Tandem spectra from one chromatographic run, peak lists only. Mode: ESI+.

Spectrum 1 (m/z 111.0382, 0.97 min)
m/z 87.0044 : 1000; 88.0226 : 716; 96.0100 : 946; 97.0237 : 230; 99.0115 : 933.

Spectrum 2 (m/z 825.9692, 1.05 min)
m/z 335.9045 : 515; 355.9122 : 419; 359.9101 : 335; 454.9346 : 258; 469.9348 : 251; 561.9359 : 234; 581.9360 : 335; 582.0367 : 311; 583.9039 : 353; 611.9304 : 258; 630.5654 : 258; 699.1105 : 270; 762.8285 : 281; 825.9658 : 1000.

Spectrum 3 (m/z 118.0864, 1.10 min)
m/z 80.9480 : 201; 101.0015 : 187; 118.0880 : 1000.

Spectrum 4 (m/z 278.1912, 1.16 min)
m/z 115.0761 : 569; 149.0237 : 847; 233.1254 : 722; 233.1467 : 1000; 258.8870 : 847; 260.1552 : 611; 261.1501 : 583.

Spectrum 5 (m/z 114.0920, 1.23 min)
m/z 113.9104 : 288; 114.0399 : 241; 114.0918 : 1000.

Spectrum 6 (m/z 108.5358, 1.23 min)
m/z 87.0007 : 504; 96.0100 : 542; 98.5103 : 1000.

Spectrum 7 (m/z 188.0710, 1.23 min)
m/z 84.9620 : 344; 127.1198 : 344; 135.0903 : 497; 142.0540 : 185; 146.0601 : 238; 159.9700 : 245; 170.9566 : 99; 188.0726 : 1000.

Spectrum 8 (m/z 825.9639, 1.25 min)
m/z 165.9436 : 444; 223.0950 : 342; 265.8941 : 359; 319.9297 : 402; 378.9987 : 342; 427.9148 : 376; 436.9307 : 359; 447.9193 : 496; 449.9200 : 359; 467.9376 : 539; 558.9196 : 427; 581.9412 : 342; 775.8860 : 461; 825.9645 : 1000.

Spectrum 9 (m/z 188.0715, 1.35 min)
m/z 91.0578 : 468; 107.0842 : 492; 118.0703 : 355; 141.0866 : 298; 141.1055 : 331; 144.0787 : 395; 146.0601 : 589; 162.0056 : 282; 171.1360 : 436; 177.0322 : 500; 181.9379 : 347; 186.1314 : 532; 188.0738 : 1000.

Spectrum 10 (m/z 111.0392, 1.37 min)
m/z 74.9723 : 473; 79.0184 : 1000; 87.0044 : 699; 99.0154 : 559; 101.0494 : 258; 105.0185 : 538; 106.0170 : 731.

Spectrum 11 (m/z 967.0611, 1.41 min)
m/z 249.0631 : 237; 266.9290 : 212; 411.9381 : 280; 526.8880 : 216; 563.9593 : 212; 625.0861 : 220; 645.3017 : 229; 814.3083 : 195; 871.2557 : 246; 920.1387 : 250; 922.0098 : 1000; 923.0067 : 385; 924.0807 : 191; 961.9462 : 271.

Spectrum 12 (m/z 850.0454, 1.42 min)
m/z 238.1882 : 225; 256.8216 : 236; 258.9669 : 150; 387.0598 : 195; 460.9968 : 210; 462.0004 : 198; 563.9640 : 229; 563.9970 : 154; 736.9657 : 169; 808.0004 : 1000; 808.1311 : 165; 809.0094 : 318; 847.9351 : 161; 850.0333 : 322.

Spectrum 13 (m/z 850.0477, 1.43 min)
m/z 245.9357 : 205; 246.9281 : 189; 276.9701 : 181; 318.9169 : 229; 342.9327 : 205; 405.0876 : 225; 543.9507 : 217; 672.3285 : 185; 675.9674 : 193; 717.9746 : 229; 746.3805 : 177; 807.9983 : 1000; 812.8115 : 181; 850.0449 : 639.

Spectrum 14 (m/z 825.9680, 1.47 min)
m/z 175.9942 : 549; 265.9022 : 831; 265.9458 : 592; 315.9064 : 605; 357.9027 : 873; 364.8903 : 577; 365.9429 : 718; 449.9113 : 1000; 449.9492 : 648; 557.9750 : 634; 622.8466 : 704; 711.1567 : 605; 764.8063 : 831; 803.9772 : 592.

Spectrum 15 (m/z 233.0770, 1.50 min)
m/z 105.0654 : 118; 188.1138 : 399; 188.2338 : 39; 199.0996 : 431; 215.1644 : 91; 216.0985 : 327; 218.2606 : 98; 233.0760 : 1000.

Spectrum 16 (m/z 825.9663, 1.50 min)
m/z 263.8997 : 378; 282.9505 : 344; 359.9024 : 392; 439.9899 : 358; 469.9268 : 365; 532.8642 : 385; 583.9421 : 419; 648.0618 : 426; 652.9241 : 331; 693.9359 : 318; 695.9456 : 304; 709.0799 : 318; 733.7742 : 338; 825.9711 : 1000.

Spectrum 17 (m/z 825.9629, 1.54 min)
m/z 185.9415 : 286; 216.9350 : 292; 238.9588 : 297; 263.8976 : 373; 265.9003 : 222; 266.8834 : 211; 447.9188 : 243; 449.9131 : 297; 469.9279 : 319; 498.8695 : 211; 523.9669 : 211; 581.9453 : 260; 679.8024 : 211; 825.9649 : 1000.

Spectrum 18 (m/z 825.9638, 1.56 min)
m/z 175.9836 : 349; 335.9008 : 357; 339.9058 : 365; 343.9567 : 349; 355.9031 : 389; 379.9278 : 571; 447.9735 : 373; 489.9232 : 484; 520.7955 : 428; 581.9233 : 341; 591.3006 : 468; 694.0366 : 452; 790.9753 : 349; 825.9707 : 1000.

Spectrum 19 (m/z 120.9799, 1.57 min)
m/z 84.9607 : 1000; 88.0208 : 553; 100.0348 : 463; 102.9729 : 561; 109.0390 : 521; 120.9838 : 577.

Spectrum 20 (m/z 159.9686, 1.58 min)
m/z 97.0648 : 695; 97.9639 : 525; 113.9620 : 1000; 118.0465 : 576; 131.9707 : 610; 141.9569 : 288; 142.0919 : 381; 159.9663 : 737.

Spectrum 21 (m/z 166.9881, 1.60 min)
m/z 84.9730 : 310; 125.9524 : 302; 129.9528 : 379; 139.1124 : 155; 144.9618 : 543; 148.9779 : 1000; 149.0763 : 362; 151.0994 : 629; 166.9849 : 836.

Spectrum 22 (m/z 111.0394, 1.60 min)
m/z 96.0061 : 156; 98.5117 : 1000; 99.5344 : 273; 107.5454 : 65; 108.0201 : 264.

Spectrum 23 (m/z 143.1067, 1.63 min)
m/z 107.0841 : 637; 124.9549 : 708; 125.0572 : 381; 125.0950 : 389; 143.1082 : 1000.

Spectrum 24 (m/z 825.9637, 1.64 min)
m/z 191.9586 : 245; 229.9161 : 305; 262.8942 : 295; 263.9041 : 260; 339.8986 : 250; 361.8322 : 255; 449.9070 : 225; 473.9685 : 315; 497.2637 : 375; 647.0148 : 250; 653.3358 : 400; 693.9461 : 440; 711.9521 : 255; 825.9662 : 1000.

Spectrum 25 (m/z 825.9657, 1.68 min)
m/z 263.9074 : 829; 367.0810 : 710; 451.9123 : 513; 471.9065 : 605; 507.0957 : 513; 515.9529 : 724; 545.9396 : 592; 627.8478 : 553; 644.1763 : 619; 693.9603 : 645; 696.8051 : 566; 779.8056 : 605; 821.9964 : 566; 825.9650 : 1000.

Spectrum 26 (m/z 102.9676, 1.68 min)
m/z 85.0610 : 362; 88.0208 : 1000.

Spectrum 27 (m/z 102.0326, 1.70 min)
m/z 88.0236 : 1000; 91.0267 : 408; 97.0297 : 311.

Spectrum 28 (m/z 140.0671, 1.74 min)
m/z 84.9584 : 1000; 97.0641 : 327; 99.0472 : 220; 102.9710 : 292; 104.9493 : 327; 116.9648 : 399; 120.9777 : 202; 121.0439 : 135; 123.0424 : 54; 140.0665 : 215.

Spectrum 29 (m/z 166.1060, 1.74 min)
m/z 84.9576 : 1000; 89.0618 : 148; 105.9639 : 481; 107.0822 : 278; 139.0023 : 296; 148.9793 : 407; 149.0206 : 657; 149.0787 : 602; 151.0954 : 611.

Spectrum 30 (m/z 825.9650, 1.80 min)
m/z 243.8980 : 672; 263.9057 : 1000; 315.9348 : 625; 337.8932 : 609; 355.9160 : 625; 497.9290 : 844; 579.9525 : 609; 652.8940 : 969; 693.9323 : 500; 694.9381 : 656; 695.9185 : 594; 695.9656 : 672; 730.8641 : 594; 821.9907 : 984.

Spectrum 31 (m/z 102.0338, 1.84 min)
m/z 79.0172 : 909; 88.0217 : 1000; 89.0242 : 691.

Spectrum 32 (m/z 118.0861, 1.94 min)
m/z 82.0140 : 161; 118.0870 : 1000.

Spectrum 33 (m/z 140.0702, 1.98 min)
m/z 76.9301 : 54; 84.9583 : 420; 95.0909 : 598; 102.9690 : 339; 111.0348 : 589; 116.9683 : 973; 118.0141 : 491; 120.9804 : 348; 121.0263 : 518; 140.0684 : 1000.

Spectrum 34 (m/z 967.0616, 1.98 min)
m/z 147.0034 : 178; 254.9677 : 194; 319.9438 : 182; 321.9203 : 169; 341.9395 : 169; 462.9924 : 227; 502.9097 : 186; 675.9779 : 207; 677.9722 : 161; 720.9341 : 165; 775.3874 : 165; 922.0057 : 1000; 922.9966 : 500; 952.7079 : 256.

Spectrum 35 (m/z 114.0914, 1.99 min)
m/z 76.8848 : 47; 114.0954 : 1000.

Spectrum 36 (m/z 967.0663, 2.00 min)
m/z 110.0732 : 254; 276.9635 : 179; 299.9311 : 179; 484.0232 : 240; 658.0038 : 254; 776.9824 : 176; 853.0503 : 183; 897.0037 : 229; 914.7559 : 186; 922.0024 : 1000; 922.9744 : 197; 922.9980 : 233; 923.9902 : 183; 938.8362 : 201.

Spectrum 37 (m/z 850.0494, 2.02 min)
m/z 274.9523 : 192; 297.9238 : 178; 421.9807 : 166; 462.0004 : 155; 508.9864 : 160; 563.0862 : 189; 642.6129 : 169; 651.6296 : 218; 662.1713 : 152; 795.1743 : 152; 801.0768 : 160; 808.0016 : 1000; 809.0121 : 158; 850.0374 : 436.

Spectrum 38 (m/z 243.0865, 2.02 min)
m/z 121.1029 : 422; 183.0712 : 233; 195.0697 : 561; 224.1382 : 345; 226.1098 : 155; 243.0835 : 1000.

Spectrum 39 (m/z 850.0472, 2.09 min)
m/z 183.1440 : 161; 245.9391 : 182; 248.9254 : 134; 253.9215 : 125; 276.9637 : 125; 332.0648 : 134; 404.9320 : 158; 563.9600 : 137; 617.2092 : 167; 677.9026 : 122; 765.9842 : 173; 785.8746 : 146; 808.0010 : 1000; 850.0393 : 292.

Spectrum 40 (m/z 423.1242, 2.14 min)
m/z 139.0388 : 1000; 140.0613 : 268; 150.9950 : 263; 156.0741 : 342; 160.1234 : 317; 161.0656 : 312; 207.0998 : 322; 223.0948 : 224; 224.1025 : 278; 225.1095 : 498; 286.9909 : 356; 291.0843 : 829; 331.1846 : 263; 357.1395 : 298.

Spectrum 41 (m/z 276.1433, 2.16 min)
m/z 89.0599 : 324; 115.1166 : 347; 116.1042 : 370; 117.0335 : 306; 156.0767 : 364; 162.0378 : 1000; 173.0973 : 283; 179.1013 : 301; 189.9670 : 335; 215.0653 : 353; 235.0538 : 324; 240.1281 : 306; 274.1717 : 341; 276.1435 : 474.

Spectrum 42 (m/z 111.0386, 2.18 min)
m/z 79.0155 : 458; 96.0081 : 1000.

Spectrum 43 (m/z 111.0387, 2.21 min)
m/z 79.0155 : 664; 89.5051 : 257; 90.8454 : 230; 98.5117 : 451; 99.0155 : 460; 99.2451 : 221; 99.5285 : 1000; 108.5373 : 947.

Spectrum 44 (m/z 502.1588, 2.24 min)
m/z 127.0347 : 371; 137.0592 : 536; 140.1108 : 417; 147.0734 : 384; 178.0812 : 291; 203.0716 : 324; 223.0118 : 464; 233.0861 : 291; 245.0917 : 331; 259.0695 : 477; 368.0682 : 371; 376.2289 : 311; 411.6802 : 364; 502.1561 : 1000.

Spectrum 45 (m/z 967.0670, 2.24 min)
m/z 260.0463 : 248; 291.1450 : 198; 328.9889 : 252; 383.9452 : 221; 501.1527 : 401; 539.1330 : 225; 587.8594 : 243; 678.0056 : 207; 745.0074 : 320; 871.1975 : 216; 899.4109 : 216; 920.3865 : 279; 922.0119 : 1000; 923.0121 : 203.

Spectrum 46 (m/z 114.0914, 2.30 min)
m/z 97.0610 : 477; 114.0909 : 1000.

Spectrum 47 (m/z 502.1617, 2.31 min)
m/z 157.0917 : 347; 173.0399 : 497; 175.0409 : 279; 182.0909 : 374; 188.0758 : 354; 202.1323 : 381; 209.1219 : 340; 230.0611 : 374; 291.1214 : 265; 317.1021 : 408; 341.2196 : 367; 425.9597 : 320; 486.1342 : 279; 502.1626 : 1000.

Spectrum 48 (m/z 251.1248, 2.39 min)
m/z 130.0502 : 307; 160.0580 : 247; 179.0667 : 190; 180.0683 : 203; 217.1050 : 74; 223.1008 : 290; 230.0789 : 169; 232.8887 : 277; 234.1099 : 108; 234.1434 : 208; 235.1391 : 82; 251.1277 : 1000.

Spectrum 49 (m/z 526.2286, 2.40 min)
m/z 133.0485 : 348; 181.0647 : 329; 195.0975 : 449; 211.0750 : 1000; 212.0881 : 411; 225.0873 : 386; 227.9190 : 456; 251.1026 : 475; 253.0951 : 392; 257.1116 : 367; 275.1055 : 342; 311.1255 : 583; 314.9567 : 342; 347.1507 : 677.

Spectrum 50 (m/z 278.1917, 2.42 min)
m/z 80.9516 : 319; 138.1575 : 355; 149.0257 : 1000; 178.0732 : 341; 187.0928 : 319; 202.0813 : 297; 215.1732 : 355; 221.0833 : 507; 225.1514 : 239; 241.1581 : 341; 243.1256 : 486; 251.0846 : 304; 256.9555 : 297; 278.1934 : 275.

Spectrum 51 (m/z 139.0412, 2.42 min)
m/z 80.9463 : 623; 84.9575 : 1000; 102.9735 : 797; 120.9781 : 826; 122.0323 : 739; 123.0622 : 957.

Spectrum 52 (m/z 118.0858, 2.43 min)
m/z 116.9669 : 337; 118.0868 : 1000; 118.1221 : 290; 118.1654 : 89.

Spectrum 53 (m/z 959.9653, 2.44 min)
m/z 201.0849 : 366; 221.1217 : 464; 281.1476 : 348; 359.1373 : 348; 410.1929 : 348; 428.1778 : 473; 615.2197 : 402; 701.1355 : 357; 772.7213 : 348; 855.0660 : 438; 902.1968 : 589; 910.8577 : 384; 952.4990 : 491; 957.9823 : 1000.

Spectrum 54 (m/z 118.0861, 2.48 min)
m/z 116.9627 : 249; 118.0853 : 1000; 118.5807 : 100.

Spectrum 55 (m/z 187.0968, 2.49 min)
m/z 95.0871 : 391; 141.0938 : 291; 151.0697 : 527; 151.0856 : 582; 162.0108 : 354; 169.0897 : 636; 187.0942 : 1000.

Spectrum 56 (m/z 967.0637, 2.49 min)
m/z 132.1147 : 246; 140.0685 : 277; 231.0663 : 211; 287.0552 : 293; 291.0909 : 207; 403.6689 : 246; 449.1236 : 199; 538.7642 : 188; 598.2100 : 195; 717.0701 : 188; 838.1080 : 203; 921.0687 : 188; 922.0118 : 1000; 922.7829 : 246.

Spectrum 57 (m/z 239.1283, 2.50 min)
m/z 133.0877 : 750; 160.0607 : 722; 161.1289 : 625; 163.0676 : 319; 177.0667 : 1000; 181.9059 : 597; 199.9619 : 569; 221.1130 : 972; 223.1170 : 528; 223.1785 : 722.

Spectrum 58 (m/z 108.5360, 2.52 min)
m/z 87.0045 : 257; 88.5392 : 171; 91.9269 : 220; 97.5179 : 249; 98.5119 : 1000.

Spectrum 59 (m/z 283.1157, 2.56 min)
m/z 135.0834 : 234; 170.1493 : 172; 171.1153 : 225; 174.0953 : 180; 177.1248 : 201; 181.0863 : 213; 221.1070 : 184; 229.1272 : 184; 230.9967 : 184; 251.0784 : 193; 265.1377 : 389; 265.2527 : 197; 281.1312 : 221; 283.1142 : 1000.

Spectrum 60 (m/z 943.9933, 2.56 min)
m/z 292.0922 : 185; 309.1276 : 227; 336.0687 : 202; 362.9375 : 198; 383.0421 : 235; 401.0807 : 189; 423.1292 : 294; 465.0566 : 227; 501.2662 : 202; 599.0901 : 240; 612.1423 : 193; 641.2383 : 181; 940.7623 : 277; 943.9927 : 1000.

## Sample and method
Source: Homo sapiens
Instrument: maXis
Run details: method: C18 positive ESI, maXis Q-TOF; treatment: personal products before study; material: skin swab, Face; time: week 0.5; clinical group: healthy
Study: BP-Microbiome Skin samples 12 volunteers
